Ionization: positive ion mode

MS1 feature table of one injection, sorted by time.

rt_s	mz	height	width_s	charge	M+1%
972	783.577	2.2e1	4	-	-
973	608.614	7.6e1	12	-	-
973	144.981	6.5e1	3	-	-
973	568.426	3.6e1	4	-	-
973	670.632	3.4e1	5	-	-
973	766.713	2.4e1	2	-	-
973	634.628	7.5e1	8	-	-
973	576.538	6.3e1	4	-	-
973	616.574	5.8e1	13	-	-
973	577.546	4.3e1	9	-	-
973	756.543	3.4e1	6	-	-
973	143.959	3.1e1	6	-	-
973	689.679	2.7e1	4	-	-
973	639.674	2.6e1	6	-	-
974	594.594	9.1e1	56	-	-
974	690.688	4.8e1	8	-	-
974	565.546	4.2e1	9	-	-
974	539.531	3.2e1	8	-	-
974	574.530	4.4e1	22	-	-
974	512.518	3.4e1	4	-	-
974	563.535	3.3e1	7	-	-
974	140.994	2.7e1	11	-	-
974	471.330	2.6e1	8	-	-
974	542.568	2.2e1	5	-	-
975	633.144	9.4e1	3	1	48
975	560.514	3.9e1	12	-	-
975	583.591	3.3e1	9	-	-
975	498.501	3.1e1	12	-	-
975	561.506	3.0e1	6	-	-
975	598.523	2.9e1	6	-	-
975	570.600	2.6e1	5	-	-
975	650.656	6.6e1	16	-	-
975	651.645	5.5e1	3	-	-
975	674.647	5.0e1	13	-	-
975	665.672	3.7e1	5	-	-
975	583.600	3.4e1	6	-	-
975	598.620	3.3e1	3	-	-
975	540.350	2.8e1	3	-	-
975	482.478	2.1e1	4	-	-
976	615.552	3.7e1	9	-	-
976	601.546	3.4e1	14	-	-
976	629.576	2.9e1	6	-	-
976	696.651	2.6e1	7	-	-
976	103.958	2.3e1	26	-	-
976	606.590	9.2e1	36	-	-
976	632.607	6.1e1	3	-	-
976	595.589	5.3e1	25	-	-
976	612.641	2.6e1	3	-	-
976	518.338	2.2e1	5	-	-
977	604.576	7.7e1	13	-	-
977	524.512	5.2e1	21	-	-
977	621.427	2.9e1	8	-	-
977	578.567	8.8e1	5	1	47
977	146.981	3.8e1	40	-	-
977	534.495	3.7e1	7	-	-
977	688.675	3.4e1	5	-	-
977	675.641	3.2e1	6	-	-
977	508.480	2.9e1	9	-	-
977	718.712	2.8e1	4	-	-
977	547.496	2.3e1	4	-	-
978	607.594	5.4e1	26	-	-
978	692.690	4.5e1	4	-	-
978	619.588	3.9e1	7	-	-
978	556.579	3.4e1	8	-	-
978	651.664	3.4e1	3	-	-
978	525.506	3.0e1	3	-	-
978	290.211	2.3e1	4	-	-
978	592.577	8.9e1	30	1	61
978	552.546	6.8e1	3	-	-
978	678.676	5.7e1	8	-	-
978	567.553	3.9e1	3	-	-
978	510.503	3.8e1	16	-	-
978	672.630	3.5e1	5	-	-
978	498.510	2.6e1	6	-	-
979	582.592	7.0e1	40	-	-
979	596.606	6.4e1	22	1	49
979	629.268	6.4e1	4	-	-
979	609.610	4.7e1	18	-	-
979	657.608	3.7e1	7	-	-
979	522.506	3.2e1	8	-	-
979	631.597	3.1e1	3	-	-
979	542.558	3.1e1	11	-	-
979	229.138	3.0e1	9	-	-
979	726.686	2.6e1	6	-	-
979	579.562	5.4e1	21	-	-
979	647.632	4.9e1	5	-	-
979	670.628	3.4e1	6	-	-
979	686.642	3.3e1	5	-	-
979	158.967	3.2e1	7	-	-
980	566.561	7.8e1	26	-	-
980	660.637	5.9e1	10	-	-
980	575.527	3.3e1	21	-	-
980	158.964	2.4e1	15	-	-
980	648.638	6.7e1	5	-	-
980	562.534	6.1e1	3	-	-
980	630.585	5.7e1	7	-	-
980	537.512	3.2e1	7	-	-
980	143.960	2.9e1	4	-	-
980	611.634	2.7e1	7	-	-
980	528.542	2.2e1	10	-	-
981	634.616	7.8e1	14	-	-
981	622.626	7.3e1	4	-	-
981	638.649	6.5e1	6	-	-
981	623.623	4.8e1	12	-	-
981	553.547	3.9e1	20	-	-
981	663.660	3.8e1	4	-	-
981	560.507	3.5e1	5	-	-
981	586.534	3.3e1	8	-	-
981	671.619	2.3e1	4	-	-
981	554.560	5.9e1	17	-	-
981	226.950	4.0e1	9	-	-
981	659.612	3.6e1	4	-	-
981	728.699	3.2e1	4	-	-
981	931.541	3.0e1	4	-	-
982	588.544	6.0e1	15	-	-
982	567.570	4.0e1	10	-	-
982	881.612	3.6e1	5	-	-
982	625.642	2.9e1	7	-	-
982	608.606	8.1e1	22	-	-
982	602.560	5.2e1	5	-	-
982	540.545	5.0e1	10	1	45
982	700.670	4.5e1	10	-	-
982	561.514	2.7e1	6	-	-
982	667.598	2.5e1	3	-	-
983	144.983	7.1e1	57	-	-
983	632.602	7.0e1	14	1	62
983	610.621	6.3e1	25	-	-
983	628.570	5.1e1	14	-	-
983	656.607	3.8e1	10	-	-
983	563.538	3.5e1	5	-	-
983	508.483	3.2e1	10	-	-
983	522.492	3.0e1	4	-	-
983	535.488	2.8e1	7	-	-
983	732.718	2.7e1	9	-	-
983	689.677	2.1e1	5	-	-
983	611.187	7.6e1	6	-	-
983	618.590	6.6e1	8	-	-
983	660.640	6.0e1	9	-	-
983	536.514	5.4e1	14	-	-
983	652.662	5.3e1	4	-	-
983	630.594	5.1e1	8	-	-
983	702.687	3.8e1	7	-	-
983	615.554	3.1e1	6	-	-
984	635.624	4.6e1	10	-	-
984	572.522	3.8e1	6	-	-
984	643.585	3.4e1	10	-	-
984	506.462	2.4e1	8	-	-
984	564.550	6.7e1	13	-	-
984	638.660	5.8e1	7	-	-
984	676.658	5.7e1	12	1	64
984	642.597	4.8e1	6	-	-
984	688.656	4.7e1	9	-	-
984	721.380	4.1e1	3	-	-
985	619.597	4.9e1	13	-	-
985	708.383	4.7e1	2	-	-
985	722.384	4.6e1	3	-	-
985	546.490	3.0e1	8	-	-
985	568.573	7.4e1	16	-	-
985	793.574	5.3e1	4	-	-
985	638.212	4.1e1	9	-	-
985	647.627	3.6e1	3	-	-
985	788.601	2.9e1	3	-	-
985	532.492	2.4e1	7	-	-
986	622.618	7.1e1	11	-	-
986	590.560	6.5e1	19	-	-
986	612.186	5.4e1	10	1	55
986	593.571	4.9e1	7	-	-
986	707.682	2.9e1	3	-	-
986	525.518	2.1e1	7	-	-
986	636.630	7.0e1	7	-	-
986	596.604	6.1e1	9	-	-
986	793.560	4.3e1	4	-	-
986	215.124	2.5e1	13	-	-
987	623.622	4.8e1	8	-	-
987	614.566	3.9e1	6	-	-
987	603.562	3.7e1	5	-	-
987	569.582	3.4e1	5	-	-
987	624.200	3.4e1	9	-	-
987	601.544	3.1e1	10	-	-
987	510.494	3.1e1	5	-	-
987	523.497	2.5e1	10	-	-
987	555.564	2.3e1	9	-	-
987	611.186	6.1e1	3	-	-
987	658.623	4.8e1	13	-	-
987	744.584	3.4e1	2	-	-
987	229.141	3.1e1	3	-	-
987	102.127	2.9e1	5	-	-
987	612.626	2.8e1	3	-	-
987	520.474	2.3e1	5	-	-
988	650.646	7.0e1	18	-	-
988	664.660	6.5e1	20	-	-
988	645.601	4.2e1	4	-	-
988	600.541	4.2e1	6	-	-
988	546.495	2.7e1	5	-	-
988	621.430	2.5e1	8	-	-
988	688.665	4.4e1	5	-	-
988	625.643	3.2e1	5	-	-
988	549.520	2.6e1	3	-	-
988	598.626	2.5e1	7	-	-
989	662.655	6.7e1	12	-	-
989	552.543	6.5e1	19	-	-
989	633.601	4.9e1	9	-	-
989	705.511	4.7e1	4	-	-
989	694.673	4.0e1	8	-	-
989	567.565	3.8e1	3	-	-
989	711.658	2.3e1	5	-	-
989	649.639	4.7e1	6	-	-
989	522.493	4.3e1	3	-	-
989	273.166	3.9e1	21	-	-
989	629.570	3.5e1	10	-	-
989	708.737	3.0e1	5	-	-
989	498.492	2.5e1	3	-	-
990	576.545	7.2e1	29	-	-
990	616.576	5.8e1	3	-	-
990	631.578	4.7e1	4	-	-
990	563.531	3.2e1	4	-	-
990	760.729	2.8e1	6	-	-
990	542.555	2.4e1	4	-	-
990	605.575	5.2e1	27	-	-
990	647.627	4.9e1	6	-	-
990	591.558	4.4e1	11	-	-
990	536.519	4.4e1	6	-	-
990	553.539	3.2e1	6	-	-
990	338.340	3.0e1	20	-	-
990	103.956	2.9e1	13	-	-
991	588.538	3.5e1	3	-	-
991	551.530	3.2e1	4	-	-
991	712.660	2.8e1	12	-	-
991	937.576	2.3e1	6	-	-
991	533.466	2.2e1	6	-	-
991	602.554	5.0e1	15	-	-
991	661.484	4.9e1	3	-	-
991	659.620	3.7e1	6	-	-
991	657.584	3.7e1	5	-	-
991	129.988	3.1e1	21	-	-
991	229.142	2.9e1	4	-	-
991	731.713	2.1e1	5	-	-
992	581.575	5.0e1	21	-	-
992	617.562	4.3e1	6	-	-
992	704.692	4.1e1	7	-	-
992	567.555	3.7e1	7	-	-
992	601.528	3.3e1	6	-	-
992	744.693	3.0e1	3	-	-
992	699.638	2.8e1	9	-	-
992	549.503	2.7e1	3	-	-
992	716.702	2.5e1	6	-	-
992	514.529	2.2e1	12	-	-
992	692.687	4.6e1	9	-	-
992	548.513	4.6e1	6	-	-
992	563.519	3.3e1	4	-	-
992	670.610	3.3e1	8	-	-
992	682.631	3.0e1	2	-	-
992	586.521	2.6e1	11	-	-
992	535.490	2.5e1	15	-	-
992	443.329	2.1e1	5	-	-
993	622.627	7.1e1	3	-	-
993	550.529	6.3e1	26	-	-
993	616.565	5.2e1	2	-	-
993	540.545	5.0e1	8	-	-
993	607.585	4.8e1	4	-	-
993	534.499	3.2e1	10	-	-
993	508.488	2.4e1	6	-	-
993	556.568	2.3e1	4	-	-
993	635.620	4.9e1	17	-	-
993	658.613	4.4e1	5	-	-
993	600.549	3.1e1	2	-	-
993	701.648	3.0e1	3	-	-
993	715.686	2.6e1	6	-	-
993	537.519	2.6e1	4	-	-
993	655.579	2.4e1	5	-	-
993	391.285	2.3e1	10	-	-
993	541.559	2.3e1	6	-	-
993	569.583	2.2e1	6	-	-
993	186.151	2.1e1	6	-	-
994	620.605	8.3e1	22	-	-
994	608.605	8.1e1	4	1	59
994	676.649	5.4e1	5	-	-
994	588.548	4.6e1	7	-	-
994	623.612	3.9e1	6	-	-
994	675.656	3.2e1	8	-	-
994	593.568	4.3e1	5	-	-
994	688.660	4.1e1	6	-	-
994	549.513	3.3e1	9	-	-
994	427.305	3.0e1	6	-	-
994	710.657	2.7e1	5	-	-
994	525.505	2.4e1	6	-	-
995	634.615	6.8e1	7	-	-
995	632.598	6.0e1	4	-	-
995	538.531	5.9e1	10	-	-
995	678.673	5.6e1	7	-	-
995	609.600	4.6e1	3	-	-
995	661.634	3.9e1	7	-	-
995	686.647	3.5e1	9	-	-
995	229.139	3.1e1	9	-	-
995	572.501	3.1e1	9	-	-
995	508.476	2.6e1	6	-	-
995	636.640	6.3e1	6	-	-
995	637.637	5.0e1	25	-	-
995	603.548	4.0e1	6	-	-
995	615.549	3.5e1	6	-	-
995	338.340	3.0e1	20	-	-
996	634.623	7.9e1	24	-	-
996	554.557	5.9e1	22	-	-
996	638.653	4.8e1	7	-	-
996	672.626	4.6e1	6	-	-
996	704.702	3.9e1	9	-	-
996	642.585	3.8e1	4	-	-
996	615.559	2.8e1	8	-	-
996	512.519	2.7e1	3	-	-
996	528.551	2.3e1	7	-	-
996	650.655	8.0e1	5	-	-
996	630.586	5.2e1	4	-	-
996	485.374	4.5e1	3	-	-
996	520.479	2.5e1	4	-	-
997	226.953	4.9e1	27	-	-
997	526.532	3.9e1	11	-	-
997	628.582	3.6e1	9	-	-
997	625.640	3.4e1	8	-	-
997	744.732	3.0e1	5	-	-
997	584.600	3.0e1	3	-	-
997	443.338	2.2e1	7	-	-
997	735.673	2.2e1	5	-	-
997	507.369	2.1e1	4	-	-
997	618.599	6.5e1	4	-	-
997	610.620	6.2e1	8	-	-
997	182.193	2.7e1	9	-	-
997	585.498	2.2e1	3	-	-
998	620.613	7.8e1	6	-	-
998	592.582	6.5e1	4	-	-
998	632.610	6.3e1	7	-	-
998	564.546	6.2e1	15	-	-
998	589.540	4.6e1	11	-	-
998	563.529	2.9e1	12	-	-
999	636.631	7.0e1	3	-	-
999	546.501	3.1e1	8	-	-
999	716.699	2.6e1	3	-	-
999	436.342	7.5e1	4	-	-
999	279.159	7.5e1	4	-	-
999	664.650	6.5e1	9	-	-
999	662.646	5.9e1	7	-	-
999	548.517	3.8e1	5	-	-
999	665.667	3.1e1	4	-	-
999	806.556	2.7e1	2	-	-
999	215.124	2.1e1	4	-	-
1000	167.034	6.4e1	4	-	-
1000	616.574	4.5e1	5	-	-
1000	617.574	4.4e1	6	-	-
1000	651.643	3.9e1	7	-	-
1000	429.243	3.3e1	4	-	-
1000	702.677	3.3e1	4	-	-
1000	430.912	2.8e1	5	-	-
1000	783.571	6.3e1	4	-	-
1000	720.724	2.8e1	4	-	-
1000	687.646	2.7e1	8	-	-
1001	578.557	6.6e1	4	-	-
1001	552.540	5.6e1	7	-	-
1001	524.512	4.1e1	8	-	-
1001	577.539	3.8e1	8	-	-
1001	675.657	3.2e1	6	-	-
1001	684.637	3.1e1	6	-	-
1001	556.566	2.3e1	5	-	-
1001	394.303	9.1e1	5	-	-
1001	532.474	2.8e1	9	-	-
1001	683.632	2.3e1	8	-	-
1002	662.657	5.8e1	3	-	-
1002	553.537	3.3e1	6	-	-
1002	639.657	2.5e1	6	-	-
1002	523.496	2.3e1	7	-	-
1002	603.561	4.4e1	12	-	-
1002	656.601	4.2e1	7	-	-
1002	665.660	4.1e1	6	-	-
1002	673.628	3.6e1	13	-	-
1003	568.578	6.4e1	4	-	-
1003	572.514	2.5e1	5	-	-
1003	509.476	2.2e1	5	-	-
1003	624.635	6.7e1	12	-	-
1003	678.677	5.7e1	10	-	-
1003	631.588	4.3e1	19	-	-
1003	601.539	3.7e1	13	-	-
1003	722.687	3.5e1	5	-	-
1003	571.478	2.4e1	3	-	-
1004	562.526	4.7e1	23	-	-
1004	512.515	3.4e1	13	-	-
1004	508.489	2.4e1	11	-	-
1004	666.675	6.3e1	3	-	-
1004	565.550	4.8e1	10	-	-
1004	677.674	3.7e1	5	-	-
1005	647.625	4.6e1	4	-	-
1005	469.924	2.5e1	4	-	-
1005	712.665	2.5e1	4	-	-
1005	102.089	2.4e1	7	-	-
1005	566.555	6.8e1	7	1	57
1005	265.962	5.7e1	18	-	-
1005	661.629	5.3e1	8	-	-
1005	603.554	3.6e1	9	-	-
1005	725.676	2.2e1	3	-	-
1006	650.654	7.1e1	4	-	-
1006	637.634	4.5e1	12	-	-
1006	540.540	4.4e1	6	-	-
1006	496.486	2.6e1	7	-	-
